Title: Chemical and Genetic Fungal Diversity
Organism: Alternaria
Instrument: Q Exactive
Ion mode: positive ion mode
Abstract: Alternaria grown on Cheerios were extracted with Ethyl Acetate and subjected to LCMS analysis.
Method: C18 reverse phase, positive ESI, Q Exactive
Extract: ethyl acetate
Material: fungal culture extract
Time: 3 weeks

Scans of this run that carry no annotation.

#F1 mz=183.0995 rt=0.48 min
{183.1010 ... 24 / 159.9688 ... 5 / 153.0880 ... 9 / 151.0724 ... 100 / 141.9584 ... 4 / 131.9741 ... 7 / 113.9635 ... 16 / 84.0555 ... 4}

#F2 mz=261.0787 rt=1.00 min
{261.0763 ... 60 / 179.0701 ... 16 / 153.0544 ... 21 / 151.0751 ... 13 / 139.0388 ... 100 / 137.0598 ... 12 / 136.0519 ... 30 / 135.0439 ... 47 / 121.0282 ... 16 / 119.0490 ... 23 / 113.0596 ... 17 / 107.0490 ... 30 / 97.0283 ... 95 / 95.0490 ... 71 / 94.0412 ... 14 / 93.0334 ... 14 / 79.0541 ... 21 / 67.0543 ... 11}

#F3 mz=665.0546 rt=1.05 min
{605.0015 ... 7 / 556.4206 ... 6 / 345.0191 ... 100 / 344.0270 ... 16 / 343.0224 ... 98 / 277.0491 ... 12 / 148.9361 ... 6}

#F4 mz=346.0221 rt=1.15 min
{346.0218 ... 100 / 243.0734 ... 2 / 102.0913 ... 8}

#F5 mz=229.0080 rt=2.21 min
{229.0080 ... 41 / 147.0050 ... 53 / 121.0282 ... 8 / 104.9922 ... 100 / 103.0153 ... 18}

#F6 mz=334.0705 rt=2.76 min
{334.0710 ... 33 / 293.0579 ... 11 / 288.0525 ... 10 / 270.0417 ... 9 / 216.0346 ... 5 / 215.0312 ... 100 / 142.0296 ... 29 / 87.0439 ... 4}

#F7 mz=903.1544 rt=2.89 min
{616.0892 ... 14 / 615.0851 ... 100 / 368.0461 ... 8 / 363.0404 ... 14 / 345.0306 ... 66 / 327.0197 ... 22 / 301.0045 ... 20 / 283.0298 ... 11 / 282.9941 ... 41 / 264.9838 ... 10 / 257.0151 ... 9 / 253.0379 ... 22 / 235.0272 ... 11 / 227.0222 ... 13 / 211.0277 ... 13 / 209.0117 ... 42 / 199.0277 ... 9 / 166.9683 ... 12}

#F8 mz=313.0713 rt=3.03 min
{313.0711 ... 100 / 254.0584 ... 15 / 223.0929 ... 4 / 223.0597 ... 8 / 205.0832 ... 10 / 194.0809 ... 5 / 176.0702 ... 5 / 168.1009 ... 11 / 151.0942 ... 4 / 151.0728 ... 5 / 150.0911 ... 91 / 130.9772 ... 8 / 121.0283 ... 4 / 81.0698 ... 4}

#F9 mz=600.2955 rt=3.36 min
{355.1696 ... 31 / 325.1589 ... 14 / 294.1354 ... 6 / 293.1328 ... 100 / 268.1152 ... 14 / 263.1221 ... 4 / 217.0806 ... 7 / 154.0473 ... 5}

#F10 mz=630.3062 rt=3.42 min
{385.1795 ... 14 / 338.1616 ... 8 / 337.1588 ... 100 / 323.1432 ... 32 / 323.0890 ... 5 / 268.1150 ... 24 / 262.1104 ... 5 / 261.1067 ... 64 / 154.0471 ... 5}

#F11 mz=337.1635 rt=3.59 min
{337.1617 ... 100 / 319.1534 ... 33 / 301.1431 ... 52 / 283.1323 ... 41 / 273.1481 ... 19 / 255.1376 ... 29 / 241.1221 ... 29 / 237.1275 ... 13 / 179.1064 ... 61 / 177.1271 ... 32 / 161.0959 ... 66 / 159.1165 ... 17 / 145.1010 ... 14 / 133.1011 ... 26 / 119.0854 ... 36 / 115.0388 ... 13 / 99.0439 ... 24 / 87.0440 ... 25}

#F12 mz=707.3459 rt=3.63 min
{366.1707 ... 11 / 365.1675 ... 100 / 268.1154 ... 11 / 154.0472 ... 4}

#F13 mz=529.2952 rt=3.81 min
{433.2160 ... 11 / 315.1768 ... 8 / 301.1613 ... 13 / 283.1509 ... 54 / 269.1354 ... 10 / 253.1403 ... 15 / 239.1247 ... 27 / 225.1091 ... 12 / 223.1297 ... 19 / 209.1145 ... 8 / 207.0986 ... 100 / 195.0986 ... 64 / 183.0986 ... 13 / 177.0880 ... 86 / 165.0881 ... 56 / 163.0724 ... 25 / 153.0880 ... 11 / 151.0725 ... 11}

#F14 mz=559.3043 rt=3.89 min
{559.3105 ... 13 / 433.2156 ... 39 / 357.1634 ... 13 / 283.1509 ... 38 / 269.1352 ... 16 / 253.1404 ... 25 / 239.1247 ... 30 / 237.1092 ... 22 / 225.1091 ... 27 / 223.1299 ... 71 / 213.1078 ... 13 / 209.1144 ... 12 / 207.0986 ... 94 / 195.0987 ... 100 / 177.0881 ... 75 / 165.0881 ... 77 / 163.0725 ... 30 / 151.0725 ... 31}

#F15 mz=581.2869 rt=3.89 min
{552.2795 ... 6 / 551.2766 ... 47 / 520.2523 ... 7 / 519.2502 ... 51 / 487.2241 ... 12 / 338.1613 ... 7 / 337.1588 ... 100 / 325.1587 ... 21 / 293.1328 ... 18 / 261.1066 ... 14 / 249.1066 ... 60 / 237.1067 ... 7 / 217.0805 ... 17 / 205.0805 ... 8}

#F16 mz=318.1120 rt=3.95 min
{295.0959 ... 12 / 290.0907 ... 26 / 273.0840 ... 7 / 272.0802 ... 100 / 254.0693 ... 13}

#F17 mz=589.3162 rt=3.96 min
{315.1771 ... 7 / 301.1615 ... 21 / 287.1452 ... 5 / 283.1509 ... 47 / 269.1354 ... 26 / 253.1405 ... 6 / 239.1248 ... 30 / 225.1091 ... 17 / 209.1137 ... 4 / 208.1019 ... 5 / 207.0987 ... 100 / 195.0987 ... 14 / 181.0830 ... 7 / 177.0880 ... 71 / 165.0883 ... 8 / 163.0724 ... 40 / 151.0725 ... 7}

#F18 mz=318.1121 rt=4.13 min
{300.0727 ... 4 / 299.0683 ... 8 / 295.0960 ... 19 / 290.0906 ... 29 / 289.0852 ... 4 / 277.0848 ... 5 / 273.0836 ... 6 / 272.0802 ... 100 / 254.0693 ... 11 / 213.1272 ... 17 / 186.0742 ... 5}

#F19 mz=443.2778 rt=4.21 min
{443.2812 ... 80 / 426.2712 ... 18 / 425.2678 ... 100 / 407.2572 ... 64 / 389.2470 ... 13 / 329.2109 ... 12 / 311.1998 ... 17 / 283.1689 ... 23 / 265.1584 ... 14 / 245.1533 ... 17 / 227.1426 ... 14 / 179.1064 ... 12 / 165.0907 ... 12 / 123.0802 ... 15 / 121.0646 ... 18 / 113.0596 ... 25 / 95.0490 ... 13 / 85.0647 ... 36}

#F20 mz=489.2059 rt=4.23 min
{489.2056 ... 100 / 470.2772 ... 3 / 449.1329 ... 4 / 448.1283 ... 25 / 393.0686 ... 5 / 392.0657 ... 38 / 374.0552 ... 2 / 345.2060 ... 3 / 345.0163 ... 3 / 336.0036 ... 8 / 293.1328 ... 5 / 281.1325 ... 3 / 249.1067 ... 25 / 195.0987 ... 41 / 187.0753 ... 3 / 173.0543 ... 4 / 165.0881 ... 56 / 151.0726 ... 3}

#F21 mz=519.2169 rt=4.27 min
{519.2163 ... 9 / 490.2087 ... 6 / 489.2059 ... 50 / 458.1827 ... 6 / 457.1796 ... 48 / 294.1352 ... 6 / 293.1326 ... 100 / 263.1223 ... 16 / 261.1069 ... 5 / 249.1066 ... 13 / 217.0804 ... 11 / 195.0986 ... 7 / 165.0880 ... 8 / 163.0724 ... 6}

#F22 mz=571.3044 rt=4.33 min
{571.3099 ... 4 / 315.1768 ... 4 / 301.1612 ... 18 / 283.1508 ... 59 / 269.1352 ... 9 / 253.1404 ... 9 / 239.1247 ... 12 / 225.1091 ... 11 / 208.1018 ... 5 / 207.0985 ... 100 / 195.0986 ... 21 / 177.0880 ... 91 / 165.0880 ... 15 / 163.0723 ... 19}

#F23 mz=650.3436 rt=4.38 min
{650.3428 ... 100 / 564.2687 ... 3 / 546.2592 ... 1 / 537.2776 ... 2 / 536.2746 ... 13 / 494.2546 ... 1 / 492.2458 ... 3 / 475.2210 ... 1 / 465.2494 ... 1 / 464.2529 ... 4 / 447.2264 ... 2 / 439.2212 ... 3 / 408.1798 ... 1 / 344.1482 ... 5 / 327.1409 ... 1 / 326.1378 ... 11 / 272.1280 ... 1 / 231.0647 ... 2}

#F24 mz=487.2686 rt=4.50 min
{469.2585 ... 100 / 451.2458 ... 21 / 357.2057 ... 48 / 339.1954 ... 15 / 331.1531 ... 17 / 231.1740 ... 29 / 201.0907 ... 15 / 191.1064 ... 24 / 173.0959 ... 17 / 139.1116 ... 20 / 121.1011 ... 23 / 111.0803 ... 51 / 111.0440 ... 18 / 95.0855 ... 15 / 93.0698 ... 22 / 83.0854 ... 18 / 81.0699 ... 17 / 71.0491 ... 68}

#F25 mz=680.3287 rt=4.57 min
{680.3283 ... 100 / 594.2552 ... 4 / 593.2498 ... 4 / 523.2203 ... 4 / 506.2303 ... 7 / 495.1893 ... 5 / 453.1909 ... 5 / 424.1519 ... 13 / 411.1294 ... 7 / 410.1732 ... 6 / 397.1546 ... 6 / 374.1363 ... 8 / 357.1283 ... 7 / 356.1259 ... 68 / 314.1158 ... 7 / 312.1009 ... 4 / 302.1156 ... 20 / 224.1640 ... 7}

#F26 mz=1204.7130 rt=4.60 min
{665.3600 ... 15 / 664.3568 ... 100 / 550.2901 ... 10}

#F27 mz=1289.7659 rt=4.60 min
{665.3600 ... 14 / 664.3571 ... 100 / 550.2902 ... 11}

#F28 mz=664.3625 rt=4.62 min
{664.3596 ... 100 / 578.2849 ... 3 / 560.2701 ... 1 / 551.2928 ... 2 / 550.2908 ... 13 / 506.2623 ... 3 / 478.2694 ... 4 / 461.2431 ... 2 / 453.2373 ... 2 / 422.1947 ... 1 / 394.2007 ... 1 / 381.1781 ... 1 / 358.1642 ... 5 / 340.1537 ... 10 / 326.1382 ... 1 / 286.1435 ... 1 / 231.0647 ... 2 / 224.1641 ... 1}

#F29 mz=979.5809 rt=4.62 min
{564.3431 ... 17 / 563.3400 ... 100 / 478.2877 ... 16 / 474.2927 ... 12 / 461.2807 ... 7 / 460.2773 ... 50 / 439.2306 ... 4 / 416.2874 ... 8 / 376.2200 ... 5 / 365.2038 ... 31 / 362.2042 ... 4 / 351.1882 ... 10 / 252.1198 ... 4 / 251.1363 ... 4 / 212.1278 ... 4 / 100.1120 ... 4}

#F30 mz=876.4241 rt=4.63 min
{680.3242 ... 26 / 679.3214 ... 100 / 622.2509 ... 5 / 594.2577 ... 7 / 593.2496 ... 9 / 565.2584 ... 4 / 523.2204 ... 10 / 495.1894 ... 17 / 453.1911 ... 14 / 425.1495 ... 5 / 424.1520 ... 30 / 411.1319 ... 22 / 356.1260 ... 15 / 354.1092 ... 4 / 326.0912 ... 5 / 315.0633 ... 5 / 298.0967 ... 6 / 297.0525 ... 5}
